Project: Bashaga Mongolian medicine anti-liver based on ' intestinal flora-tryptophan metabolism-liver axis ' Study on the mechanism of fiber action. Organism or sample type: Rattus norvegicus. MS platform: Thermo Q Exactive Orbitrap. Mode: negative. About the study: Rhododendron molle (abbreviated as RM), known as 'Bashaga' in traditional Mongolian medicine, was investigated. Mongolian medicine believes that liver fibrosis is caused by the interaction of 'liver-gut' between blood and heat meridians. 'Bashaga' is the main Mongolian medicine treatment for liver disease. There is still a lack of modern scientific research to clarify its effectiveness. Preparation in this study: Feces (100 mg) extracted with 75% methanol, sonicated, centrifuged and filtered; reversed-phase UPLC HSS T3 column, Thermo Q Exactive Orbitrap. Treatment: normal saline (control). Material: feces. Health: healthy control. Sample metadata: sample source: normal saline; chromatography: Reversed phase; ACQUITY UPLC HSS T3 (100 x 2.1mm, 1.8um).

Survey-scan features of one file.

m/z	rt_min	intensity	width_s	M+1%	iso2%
281.9599	1.80	2.6e4	13	-	-
120.8975	1.80	2.6e4	13	-	-
316.7786	1.80	2.5e4	23	-	-
308.9792	1.80	2.3e4	9	-	-
262.8512	1.80	2.3e4	21	-	-
129.8662	1.80	2.0e4	19	-	-
378.7785	1.80	1.8e4	17	-	-
243.7904	1.80	1.8e4	17	-	-
296.8100	1.80	1.6e4	17	-	-
241.9113	1.84	5.7e4	25	-	-
233.8557	1.84	5.2e4	44	-	-
231.8945	1.84	4.3e4	42	-	-
188.9121	1.84	4.3e4	32	-	-
183.8763	1.84	3.5e4	36	-	-
178.8833	1.84	3.1e4	23	-	-
153.0217	1.84	3.0e4	17	-	-
207.8318	1.84	2.7e4	23	-	-
173.8704	1.84	2.7e4	21	-	-
213.8873	1.84	2.2e4	10	-	-
363.8759	1.84	1.8e4	17	-	-
116.8936	1.84	1.8e4	17	-	-
102.9475	1.87	9.9e4	70	-	-
303.0723	1.87	7.4e4	26	-	-
213.9161	1.87	6.7e4	30	-	-
251.0048	1.87	6.5e4	15	-	-
259.8354	1.87	4.5e4	30	-	-
263.8662	1.87	3.6e4	44	-	-
189.8504	1.87	3.5e4	47	-	-
348.8590	1.87	2.0e4	17	-	-
351.7914	1.87	1.9e4	13	-	-
392.0505	1.87	1.8e4	15	-	-
314.8177	1.87	1.5e4	17	-	-
103.9190	1.91	2.3e5	51	-	-
216.8533	1.91	2.3e5	51	23	-
321.0828	1.91	1.2e5	26	-	-
173.9254	1.91	1.1e5	65	-	-
204.8632	1.91	1.0e5	25	-	-
224.9085	1.91	1.0e5	32	-	-
234.8556	1.91	8.2e4	25	-	-
239.9031	1.91	6.6e4	49	-	-
262.8584	1.91	6.2e4	47	-	-
199.8505	1.91	5.6e4	47	-	-
226.9089	1.91	5.5e4	28	-	-
188.8577	1.91	5.5e4	44	-	-
205.9150	1.91	5.4e4	47	-	-
244.8968	1.91	5.3e4	28	-	-
187.8499	1.91	4.8e4	47	-	-
248.9216	1.91	4.6e4	34	-	-
261.8749	1.91	3.7e4	23	-	-
230.9965	1.91	3.3e4	17	-	-
246.8863	1.91	3.3e4	36	-	-
205.9353	1.91	3.2e4	42	-	-
165.8935	1.91	3.1e4	21	-	-
185.8921	1.91	2.9e4	25	-	-
171.8653	1.91	2.6e4	21	-	-
244.8845	1.91	2.5e4	21	-	-
338.8594	1.91	2.4e4	21	-	-
158.8921	1.91	2.3e4	25	-	-
165.8431	1.91	2.1e4	19	-	-
174.8408	1.91	1.9e4	11	-	-
215.8799	1.91	1.7e4	13	-	-
154.0500	1.91	1.7e4	15	-	-
222.0076	1.91	1.7e4	11	-	-
234.8628	1.91	1.5e4	17	-	-
279.8611	1.91	1.4e4	15	-	-
251.8458	1.94	3.9e5	28	-	-
146.0449	1.94	3.5e5	17	7	-
176.8361	1.94	2.6e5	32	-	-
178.8332	1.94	2.3e5	32	-	-
307.8561	1.94	1.6e5	32	-	-
225.9262	1.94	1.3e5	30	-	-
232.8584	1.94	1.1e5	25	-	-
319.9336	1.94	9.9e4	15	-	-
203.8553	1.94	9.7e4	28	-	-
217.8652	1.94	8.4e4	23	-	-
180.8303	1.94	8.3e4	30	-	-
245.9709	1.94	7.7e4	17	-	-
162.8925	1.94	7.5e4	61	-	-
253.8428	1.94	7.5e4	28	-	-
159.8591	1.94	6.9e4	30	-	-
362.8757	1.94	6.8e4	53	-	-
270.9108	1.94	6.6e4	15	-	-
260.9942	1.94	5.4e4	15	-	-
278.9922	1.94	5.3e4	11	-	-
220.8341	1.94	5.0e4	28	-	-
278.8413	1.94	5.0e4	34	-	-
180.8988	1.94	4.9e4	28	-	-
297.9827	1.94	4.4e4	13	-	-
149.9121	1.94	4.2e4	44	-	-
353.9135	1.94	4.1e4	13	-	-
272.9079	1.94	3.8e4	15	-	-
247.8536	1.94	3.5e4	23	-	-
230.8744	1.94	3.5e4	21	-	-
228.8208	1.94	3.4e4	28	-	-
229.0463	1.94	3.3e4	15	-	-
229.9156	1.94	3.2e4	44	-	-
297.9297	1.94	3.1e4	13	-	-
288.9527	1.94	3.0e4	10	-	-
263.8766	1.94	2.9e4	19	-	-
290.9684	1.94	2.8e4	15	-	-
209.9185	1.94	2.8e4	44	-	-
241.7932	1.94	2.5e4	21	-	-
114.9504	1.94	2.5e4	25	-	-
186.8554	1.94	2.5e4	21	-	-
250.8461	1.94	2.5e4	21	-	-
290.8537	1.94	2.5e4	21	-	-
346.9524	1.94	2.3e4	15	-	-
484.1390	1.94	2.3e4	11	-	-
213.8744	1.94	2.2e4	17	-	-
308.8637	1.94	2.2e4	21	-	-
343.8364	1.94	2.1e4	19	-	-
250.8582	1.94	2.1e4	19	-	-
279.8484	1.94	2.0e4	15	-	-
333.9316	1.94	2.0e4	10	-	-
316.8698	1.94	1.9e4	17	-	-
214.0829	1.94	1.8e4	15	-	-
237.8390	1.94	1.5e4	13	-	-
217.0826	1.98	2.5e5	11	-	-
262.0020	1.98	1.5e5	15	-	-
240.9019	1.98	1.4e5	30	-	-
354.9845	1.98	3.5e4	13	-	-
321.9304	1.98	3.2e4	11	-	-
123.9453	1.98	3.2e4	42	-	-
314.9685	1.98	2.9e4	25	-	-
228.9675	1.98	2.9e4	27	-	-
164.8944	1.98	2.7e4	21	-	-
317.0081	1.98	2.6e4	9	-	-
315.9217	1.98	2.6e4	11	-	-
324.9485	1.98	2.5e4	9	-	-
153.8990	1.98	2.4e4	21	-	-
332.9244	1.98	2.3e4	11	-	-
195.0326	1.98	2.2e4	13	-	-
322.1144	2.01	2.6e5	23	-	-
172.0607	2.01	1.1e5	23	-	-
155.0089	2.01	7.6e4	17	-	-
213.8826	2.01	3.8e4	47	-	-
215.9963	2.01	3.2e4	11	-	-
304.9839	2.01	2.8e4	11	-	-
264.0022	2.01	2.4e4	11	-	-
254.9350	2.01	2.3e4	11	-	-
350.1095	2.05	1.8e5	19	-	-
317.9367	2.05	1.8e5	17	-	-
337.9944	2.05	1.1e5	17	-	-
344.9556	2.05	8.3e4	15	-	-
182.0451	2.05	6.2e4	15	-	-
371.9746	2.05	5.4e4	19	-	-
355.9104	2.05	4.7e4	11	-	-
173.0559	2.05	4.4e4	25	-	-
303.0050	2.05	1.9e4	11	-	-
244.0462	2.08	1.6e5	13	-	-
665.2145	2.08	1.3e5	15	30	-
145.0609	2.08	6.5e4	13	-	-
728.2099	2.08	6.4e4	13	-	-
711.2201	2.08	6.2e4	19	-	-
200.9970	2.08	5.5e4	11	-	-
333.1306	2.08	5.0e4	15	-	-
323.0286	2.08	2.7e4	21	-	-
344.8647	2.08	2.6e4	23	-	-
204.9313	2.08	2.1e4	23	-	-
233.9722	2.12	4.5e5	6	-	-
236.0232	2.12	4.5e5	12	-	-
206.9964	2.12	3.8e5	8	-	-
227.9364	2.12	2.5e5	8	-	-
288.1203	2.12	2.5e5	14	19	-
150.0412	2.12	2.4e5	8	-	-
184.0721	2.12	2.4e5	10	-	-
231.0984	2.12	2.2e5	10	-	-
101.0231	2.12	2.1e5	10	-	-
140.0819	2.12	2.1e5	8	-	-
341.1091	2.12	2.0e5	10	-	-
209.0120	2.12	1.9e5	10	-	-
314.0553	2.12	1.8e5	8	-	-
197.0422	2.12	1.8e5	6	-	-
254.0705	2.12	1.8e5	8	-	-
198.0878	2.12	1.7e5	12	-	-
266.0706	2.12	1.7e5	10	-	-
228.0987	2.12	1.7e5	10	-	-
204.0872	2.12	1.6e5	10	-	-
208.0281	2.12	1.4e5	10	-	-
217.1190	2.12	1.4e5	8	-	-
187.1081	2.12	1.1e5	12	-	-
458.0613	2.12	1.1e5	8	-	-
264.1453	2.12	1.1e5	10	-	-
163.0061	2.12	1.0e5	8	-	-
135.0433	2.12	9.8e4	8	-	-
244.9391	2.12	9.8e4	11	-	-
252.9464	2.12	9.8e4	6	-	-
262.0569	2.12	8.8e4	13	-	-
200.9491	2.12	8.8e4	11	-	-
283.9981	2.12	8.4e4	6	-	-
351.1154	2.12	8.3e4	10	-	-
163.0240	2.12	8.3e4	8	-	-
459.1359	2.12	7.9e4	13	-	-
251.0772	2.12	7.9e4	14	-	-
361.1257	2.12	7.9e4	13	-	-
233.0123	2.12	7.7e4	8	-	-
201.0876	2.12	7.6e4	10	-	-
388.0456	2.12	7.4e4	14	-	-
178.0171	2.12	7.4e4	11	-	-
242.0781	2.12	7.0e4	13	-	-
260.1139	2.12	6.8e4	15	-	-
185.0449	2.12	6.8e4	8	-	-
357.0502	2.12	6.5e4	10	-	-
536.1469	2.12	6.4e4	13	-	-
165.0218	2.12	6.2e4	6	-	-
261.9293	2.12	6.1e4	8	-	-
273.1095	2.12	6.0e4	8	-	-
262.0933	2.12	5.9e4	19	-	-
278.1245	2.12	5.9e4	12	-	-
215.1145	2.12	5.9e4	8	-	-
267.0182	2.12	5.8e4	10	-	-
243.0003	2.12	5.8e4	8	-	-
234.0074	2.12	5.7e4	19	-	-
318.1306	2.12	5.3e4	10	-	-
306.0500	2.12	5.3e4	8	-	-
125.0233	2.12	5.3e4	10	-	-
306.1128	2.12	5.2e4	8	-	-
269.8791	2.12	5.0e4	11	-	-
174.0764	2.12	5.0e4	13	-	-
266.0340	2.12	5.0e4	12	-	-
371.1196	2.12	4.6e4	10	-	-
171.0766	2.12	4.6e4	11	-	-
294.0292	2.12	4.5e4	10	-	-
303.1200	2.12	4.3e4	10	-	-
299.0446	2.12	4.2e4	8	-	-
399.1506	2.12	4.0e4	10	-	-
337.0711	2.12	4.0e4	13	-	-
158.0813	2.12	3.8e4	8	-	-
243.0984	2.12	3.7e4	13	-	-
116.0341	2.12	3.4e4	25	-	-
260.0777	2.12	3.3e4	8	-	-
249.0616	2.12	3.3e4	15	-	-
325.1140	2.12	3.3e4	16	-	-
176.9855	2.12	3.3e4	6	-	-
191.0013	2.12	3.1e4	8	-	-
293.0883	2.12	2.9e4	10	-	-
268.0498	2.12	2.8e4	21	-	-
349.1254	2.12	2.6e4	8	-	-
399.1146	2.15	4.7e5	12	18	-
243.9679	2.15	3.9e5	8	-	-
171.9461	2.15	2.6e5	10	-	-
153.0296	2.15	2.1e5	10	-	-
262.1297	2.15	1.6e5	12	-	-
305.0813	2.15	1.1e5	10	-	-
291.0837	2.15	1.1e5	8	-	-
309.0400	2.15	1.0e5	10	-	-
385.0381	2.15	9.6e4	12	-	-
248.9706	2.15	9.1e4	8	-	-
603.1780	2.15	8.7e4	10	-	-
172.0971	2.15	7.9e4	14	-	-
250.0391	2.15	7.7e4	13	-	-
473.1513	2.15	6.9e4	14	-	-
476.1259	2.15	6.8e4	10	-	-
233.9468	2.15	6.3e4	10	-	-
158.0449	2.15	6.3e4	14	-	-
218.1030	2.15	5.9e4	17	-	-
387.9849	2.15	5.7e4	10	-	-
263.0344	2.15	5.3e4	14	-	-
223.0821	2.15	4.7e4	10	-	-
189.0398	2.15	4.6e4	14	-	-
145.0496	2.15	4.0e4	14	-	-
319.1149	2.15	3.9e4	23	-	-
386.0947	2.15	3.9e4	23	-	-
256.9502	2.15	3.8e4	8	-	-
247.9625	2.15	3.7e4	8	-	-
273.9106	2.15	3.6e4	25	-	-
235.9722	2.15	3.4e4	8	-	-
499.0397	2.15	3.3e4	10	-	-
248.1138	2.15	3.1e4	19	-	-
171.0290	2.15	2.5e4	13	-	-
462.1102	2.15	2.4e4	10	-	-
289.1043	2.15	2.2e4	15	-	-
172.9098	2.15	2.1e4	32	-	-
279.0723	2.15	2.1e4	10	-	-
231.9314	2.19	1.9e5	65	-	-
305.1356	2.19	1.6e5	15	17	-
188.9486	2.19	1.1e5	8	-	-
218.9819	2.19	7.9e4	8	-	-
237.9338	2.19	6.6e4	8	-	-
346.0560	2.19	5.7e4	17	-	-
213.8885	2.19	5.4e4	15	-	-
229.9522	2.19	5.0e4	10	-	-
440.1526	2.19	4.3e4	8	-	-
210.0880	2.19	3.9e4	10	-	-
144.9584	2.19	3.8e4	8	-	-
220.0726	2.19	3.6e4	8	-	-
210.9449	2.19	3.1e4	8	-	-
119.0338	2.19	2.8e4	12	-	-
146.0237	2.19	2.6e4	44	-	-
172.9538	2.19	2.5e4	8	-	-
155.0341	2.19	2.2e4	17	-	-
205.0284	2.22	9.3e4	10	-	-
296.0890	2.22	4.1e4	17	-	-
615.1770	2.22	3.1e4	17	-	-
275.1251	2.25	3.2e5	15	11	-
280.1038	2.25	2.1e5	10	-	-
273.9662	2.25	2.1e5	10	-	-
148.0428	2.25	1.9e5	10	-	-
293.9743	2.25	1.3e5	10	-	-
334.0352	2.25	9.4e4	12	-	-
206.0124	2.25	6.8e4	15	-	-
137.8908	2.25	5.3e4	15	-	-
233.9527	2.25	5.2e4	10	-	-
292.9663	2.25	3.9e4	10	-	-
256.0036	2.25	3.4e4	10	-	-
161.8932	2.25	3.1e4	42	-	-
123.0076	2.25	2.7e4	44	-	-
290.1247	2.25	2.4e4	8	-	-
162.0300	2.25	2.1e4	8	-	-
221.9497	2.29	4.5e5	8	-	-
175.0604	2.29	3.9e5	13	-	-
240.9238	2.29	1.6e5	10	-	-
284.9578	2.29	1.5e5	10	-	-
267.9551	2.29	1.0e5	10	-	-
303.9359	2.29	9.5e4	9	-	-
312.9529	2.29	8.7e4	10	-	-
251.9827	2.29	5.9e4	10	-	-
274.9867	2.29	5.0e4	9	-	-
295.9392	2.29	5.0e4	17	-	-
242.9209	2.29	4.9e4	8	-	-
159.8930	2.29	4.6e4	42	-	-
284.9457	2.29	4.6e4	9	-	-
223.9649	2.29	4.3e4	9	-	-
236.9608	2.29	3.7e4	8	-	-
299.9266	2.29	3.3e4	10	-	-
305.9314	2.29	3.2e4	9	-	-
134.8956	2.29	3.0e4	42	-	-
206.9625	2.29	2.4e4	7	-	-
306.9761	2.29	2.3e4	23	-	-
331.9159	2.29	2.2e4	10	-	-
152.8941	2.29	2.1e4	10	-	-
154.8678	2.29	2.0e4	8	-	-
153.8991	2.29	1.7e4	9	-	-
161.9127	2.32	3.3e5	15	-	-
137.0346	2.32	3.1e5	10	-	-
144.9224	2.32	2.3e5	65	-	-
282.8664	2.32	1.6e5	10	-	-
284.8635	2.32	1.5e5	10	-	-
292.8955	2.32	6.7e4	9	-	-
309.8856	2.32	5.2e4	9	-	-
244.8968	2.32	4.9e4	10	-	-
286.8605	2.32	4.2e4	9	-	-
294.8924	2.32	3.8e4	9	-	-
311.8825	2.32	3.5e4	9	-	-
336.9045	2.32	3.0e4	9	-	-
105.9346	2.32	2.7e4	42	-	-
172.8627	2.32	2.7e4	9	-	-
274.1200	2.32	2.7e4	19	-	-
274.9292	2.32	2.6e4	9	-	-
145.9226	2.32	2.5e4	47	-	-
165.8936	2.32	2.4e4	10	-	-
263.9497	2.32	2.4e4	9	-	-
291.9194	2.32	2.3e4	9	-	-
259.8559	2.32	2.3e4	9	-	-
178.9770	2.32	2.0e4	9	-	-
206.8241	2.32	1.9e4	12	-	-
199.8044	2.36	3.9e5	12	-	-
251.8458	2.36	3.5e5	9	-	-
276.8678	2.36	2.6e5	7	-	-
261.8511	2.36	1.9e5	15	12	-
252.9163	2.36	1.7e5	17	-	-
207.8363	2.36	1.6e5	10	-	-
259.8777	2.36	1.6e5	9	-	-
205.8392	2.36	1.5e5	9	-	-
209.9486	2.36	1.5e5	12	-	-
224.9211	2.36	1.4e5	19	-	-
232.8585	2.36	1.3e5	9	-	-
179.9355	2.36	1.3e5	53	-	-
146.9224	2.36	1.2e5	68	-	-
231.8825	2.36	1.1e5	9	-	-
216.8805	2.36	1.0e5	10	-	-
234.8556	2.36	9.7e4	9	-	-
204.8632	2.36	8.0e4	9	-	-
201.8015	2.36	7.5e4	12	-	-
242.8874	2.36	6.5e4	7	-	-
253.8428	2.36	6.4e4	10	-	-
278.8650	2.36	6.4e4	9	-	-
286.8968	2.36	6.2e4	7	-	-
209.8333	2.36	5.5e4	9	-	-
241.9113	2.36	5.4e4	9	-	-
163.9404	2.36	4.8e4	44	-	-
214.8920	2.36	4.4e4	9	-	-
162.9129	2.36	4.4e4	42	-	-
369.8441	2.36	4.3e4	10	-	-
200.8582	2.36	4.3e4	10	-	-
217.8605	2.36	4.1e4	44	-	-
261.8751	2.36	4.1e4	9	-	-
182.9187	2.36	4.0e4	10	-	-
220.8341	2.36	3.9e4	10	-	-
173.8705	2.36	3.8e4	10	-	-
163.8461	2.36	3.8e4	10	-	-
142.8748	2.36	3.3e4	10	-	-
162.9326	2.36	2.9e4	10	-	-
280.8689	2.36	2.8e4	12	-	-
241.7932	2.36	2.6e4	10	-	-
290.8538	2.36	2.5e4	10	-	-
336.8589	2.36	2.5e4	10	-	-
316.7785	2.36	2.4e4	10	-	-
221.8422	2.36	2.3e4	9	-	-
188.9324	2.36	2.2e4	40	-	-
